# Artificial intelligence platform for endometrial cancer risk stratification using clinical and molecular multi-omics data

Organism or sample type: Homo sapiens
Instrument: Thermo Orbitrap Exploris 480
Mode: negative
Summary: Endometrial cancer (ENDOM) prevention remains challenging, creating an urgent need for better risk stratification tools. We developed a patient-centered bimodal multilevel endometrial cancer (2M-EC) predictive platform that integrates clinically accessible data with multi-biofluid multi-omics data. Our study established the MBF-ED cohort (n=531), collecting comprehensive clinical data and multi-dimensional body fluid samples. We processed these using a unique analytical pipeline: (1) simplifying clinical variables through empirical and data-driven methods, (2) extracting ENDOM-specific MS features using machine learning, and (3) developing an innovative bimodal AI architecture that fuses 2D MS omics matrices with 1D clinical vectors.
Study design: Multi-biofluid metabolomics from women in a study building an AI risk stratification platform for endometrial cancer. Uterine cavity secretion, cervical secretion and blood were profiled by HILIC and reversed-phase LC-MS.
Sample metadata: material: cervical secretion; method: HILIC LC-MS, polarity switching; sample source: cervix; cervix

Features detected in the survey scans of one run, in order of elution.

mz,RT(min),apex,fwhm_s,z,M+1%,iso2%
217.974,5.92,2.1e5,3,-,-,-
409.979,5.92,1.9e5,5,-,-,-
203.093,5.92,1.8e5,4,-,-,-
272.994,5.92,1.5e5,4,-,-,-
134.895,5.93,2.6e6,7,-,-,-
327.976,5.93,1.0e6,5,1,7,8
136.892,5.93,8.2e5,7,-,-,-
102.020,5.93,5.2e5,7,-,-,-
152.002,5.93,3.6e5,5,-,-,-
236.078,5.93,2.8e5,5,-,-,-
350.110,5.93,1.9e5,11,-,-,-
302.052,5.93,1.7e5,5,-,-,-
255.110,5.94,2.1e5,5,-,-,-
365.932,5.94,1.6e5,3,-,-,-
121.030,5.95,1.7e6,3,1,8,-
290.088,5.95,6.0e5,6,1,13,-
213.017,5.95,3.4e5,7,-,-,-
233.948,5.95,2.6e5,5,-,-,-
376.906,5.95,2.3e5,44,-,-,-
539.173,5.96,2.5e5,4,-,-,-
541.170,5.96,2.2e5,3,-,-,-
572.860,5.96,2.1e5,43,-,-,-
298.070,5.98,5.6e5,3,-,-,-
119.976,5.98,4.5e5,3,-,-,-
244.083,5.98,3.4e5,4,-,-,-
300.067,5.98,1.6e5,3,-,-,-
177.041,5.98,1.4e5,15,-,-,-
73.030,5.99,6.0e5,9,-,-,-
227.067,6.00,1.7e5,45,-,-,-
173.003,6.01,2.8e5,6,-,-,-
137.036,6.01,2.5e5,27,-,-,-
184.098,6.01,2.3e5,8,-,-,-
128.035,6.02,1.2e6,11,-,-,-
124.007,6.02,9.6e5,9,-,-,-
503.196,6.02,4.7e5,19,-,-,-
644.800,6.02,4.3e5,22,-,-,-
159.030,6.02,3.7e5,25,-,-,-
505.193,6.02,3.3e5,15,1,21,19
840.754,6.02,2.8e5,25,-,-,-
726.746,6.02,2.7e5,20,-,-,-
112.015,6.02,2.6e5,31,-,-,-
163.025,6.02,2.2e5,47,-,-,-
782.712,6.02,2.0e5,20,-,-,-
158.970,6.02,2.0e5,18,-,-,-
728.744,6.02,1.8e5,21,-,-,-
254.891,6.02,1.6e5,26,-,-,-
294.903,6.03,2.0e6,23,1,7,24
392.880,6.03,1.9e6,25,-,-,-
408.911,6.03,4.8e5,19,-,-,-
784.788,6.03,4.8e5,25,1,19,52
506.889,6.03,4.4e5,23,-,-,-
111.020,6.03,4.2e5,55,-,-,-
492.855,6.03,3.7e5,27,-,-,-
742.777,6.03,3.7e5,26,1,20,61
824.723,6.03,3.2e5,13,1,42,79
173.082,6.03,3.0e5,5,-,-,-
352.868,6.03,2.7e5,23,-,-,-
450.922,6.03,2.6e5,17,-,-,-
842.753,6.03,2.0e5,13,-,-,-
309.040,6.03,2.0e5,7,-,-,-
630.768,6.03,1.4e5,12,-,-,-
588.834,6.04,1.1e6,27,1,15,48
686.811,6.04,9.9e5,25,1,14,51
490.857,6.04,9.2e5,23,-,-,-
546.824,6.04,3.8e5,21,-,-,-
646.799,6.04,2.6e5,21,-,-,-
628.770,6.04,2.0e5,20,-,-,-
922.702,6.04,1.8e5,13,1,50,84
252.893,6.05,6.5e5,26,-,-,-
334.838,6.05,6.3e5,25,-,-,-
394.878,6.05,5.5e5,25,-,-,-
448.847,6.05,4.4e5,21,-,-,-
432.815,6.05,2.4e5,21,-,-,-
530.792,6.05,1.7e5,20,-,-,-
684.735,6.05,1.4e5,11,-,-,-
236.861,6.06,1.2e6,30,-,-,-
350.870,6.06,9.0e5,26,-,-,-
130.051,6.06,5.0e5,3,-,-,-
108.013,6.06,2.8e5,7,-,-,-
156.999,6.06,1.8e5,23,-,-,-
450.845,6.06,1.5e5,22,-,-,-
165.041,6.08,1.7e6,15,-,-,-
286.060,6.08,5.7e5,6,-,-,-
114.980,6.08,5.2e5,26,-,-,-
352.945,6.08,4.5e5,18,-,-,-
99.009,6.08,4.2e5,25,-,-,-
310.934,6.08,3.5e5,18,-,-,-
166.018,6.08,3.2e5,6,-,-,-
111.031,6.08,3.0e5,31,-,-,-
604.866,6.08,2.5e5,26,-,-,-
882.765,6.08,1.5e5,29,-,-,-
521.102,6.09,6.8e5,14,1,25,13
254.968,6.09,3.3e5,18,-,-,-
559.058,6.09,2.6e5,12,1,20,-
158.995,6.09,2.0e5,21,-,-,-
393.883,6.09,1.7e5,19,-,-,-
156.984,6.09,1.6e5,17,-,-,-
169.062,6.09,1.5e5,38,-,-,-
224.166,6.10,3.1e5,21,-,-,-
548.822,6.10,1.9e5,19,-,-,-
508.887,6.10,1.6e5,18,-,-,-
130.051,6.11,5.0e5,5,-,-,-
186.017,6.11,4.2e5,7,-,-,-
434.081,6.11,1.6e5,6,-,-,-
102.020,6.12,6.5e5,18,-,-,-
182.970,6.12,2.3e5,6,-,-,-
185.057,6.12,1.9e5,5,-,-,-
103.040,6.13,1.1e6,9,-,-,-
145.014,6.13,7.1e5,5,-,-,-
73.030,6.13,6.5e5,7,-,-,-
238.859,6.14,3.1e5,31,-,-,-
142.975,6.14,2.7e5,23,-,-,-
175.025,6.14,2.6e5,9,-,-,-
128.035,6.15,1.1e6,17,-,-,-
228.039,6.15,5.6e5,7,-,-,-
112.052,6.15,4.4e5,23,-,-,-
187.109,6.15,2.3e5,6,-,-,-
288.073,6.15,2.3e5,27,-,-,-
253.057,6.15,1.5e5,6,-,-,-
200.056,6.15,1.5e5,12,-,-,-
138.042,6.15,1.4e5,33,-,-,-
305.930,6.15,1.4e5,6,-,-,-
73.030,6.16,6.6e5,3,-,-,-
74.025,6.18,1.3e6,3,-,-,-
166.062,6.18,3.5e5,29,-,-,-
182.046,6.18,1.9e5,43,-,-,-
216.028,6.18,1.8e5,9,-,-,-
659.882,6.18,1.4e5,8,-,-,-
130.062,6.19,1.1e6,7,-,-,-
124.007,6.19,7.6e5,9,-,-,-
168.018,6.19,5.9e5,7,-,-,-
363.972,6.19,2.4e5,7,-,-,-
241.094,6.19,2.0e5,5,-,-,-
154.037,6.19,1.8e5,31,-,-,-
74.025,6.20,1.7e6,3,-,-,-
265.995,6.20,5.7e5,7,-,-,-
337.078,6.20,2.0e5,6,-,-,-
112.052,6.21,5.6e5,14,-,-,-
287.077,6.21,1.8e5,6,-,-,-
461.949,6.21,1.7e5,7,-,-,-
757.860,6.21,1.5e5,7,-,-,-
137.996,6.21,1.5e5,29,-,-,-
71.014,6.22,5.7e5,3,-,-,-
138.971,6.22,4.8e5,32,-,-,-
122.976,6.22,2.3e5,9,-,-,-
74.025,6.23,1.4e6,5,-,-,-
115.004,6.23,1.1e6,5,-,-,-
225.099,6.23,2.5e5,6,-,-,-
173.093,6.28,6.4e5,9,-,-,-
103.004,6.28,4.1e5,7,-,-,-
336.836,6.28,2.0e5,25,-,-,-
171.041,6.28,1.9e5,33,-,-,-
89.027,6.28,1.8e5,4,-,-,-
103.040,6.29,1.1e6,9,-,-,-
480.108,6.29,2.0e5,5,-,-,-
88.040,6.30,1.6e6,10,-,-,-
406.076,6.30,1.9e5,7,-,-,-
262.093,6.31,4.6e5,8,-,-,-
86.025,6.31,2.3e5,64,-,-,-
98.061,6.31,1.8e5,8,-,-,-
140.035,6.31,1.6e5,35,-,-,-
244.083,6.32,1.2e6,7,1,13,-
146.082,6.32,3.4e5,9,-,-,-
170.046,6.32,2.7e5,10,-,-,-
154.051,6.32,2.0e5,13,-,-,-
437.081,6.32,1.7e5,8,-,-,-
101.024,6.33,1.1e6,18,-,-,-
220.119,6.33,2.4e5,9,-,-,-
237.125,6.33,2.4e5,48,-,-,-
325.089,6.33,1.6e5,5,-,-,-
315.042,6.34,2.5e6,8,1,12,2
282.146,6.34,2.7e5,44,-,-,-
318.083,6.34,2.2e5,33,-,-,-
298.070,6.34,1.9e5,6,-,-,-
145.051,6.35,2.4e5,5,-,-,-
383.120,6.35,2.0e5,15,-,-,-
103.040,6.37,1.0e6,9,-,-,-
201.125,6.37,2.9e5,7,-,-,-
74.025,6.38,2.2e6,9,-,-,-
124.007,6.38,4.5e5,3,-,-,-
164.039,6.38,2.7e5,8,-,-,-
197.057,6.38,2.3e5,35,-,-,-
118.023,6.41,5.8e5,3,-,-,-
670.837,6.41,2.1e5,28,-,-,-
75.009,6.42,1.3e6,8,-,-,-
131.035,6.42,4.2e5,7,-,-,-
212.093,6.43,4.1e5,47,-,-,-
124.007,6.43,4.0e5,5,-,-,-
211.109,6.43,3.2e5,47,-,-,-
159.078,6.43,3.0e5,9,-,-,-
87.045,6.43,1.6e5,31,-,-,-
484.734,6.43,1.6e5,3,-,-,-
341.109,6.44,8.8e5,7,1,15,-
252.952,6.44,3.8e5,5,-,-,-
121.030,6.44,3.2e5,7,-,-,-
188.057,6.44,3.2e5,5,-,-,-
99.009,6.45,1.0e6,6,-,-,-
103.004,6.45,8.8e5,11,-,-,-
122.025,6.45,2.5e5,17,-,-,-
154.975,6.45,1.7e5,5,-,-,-
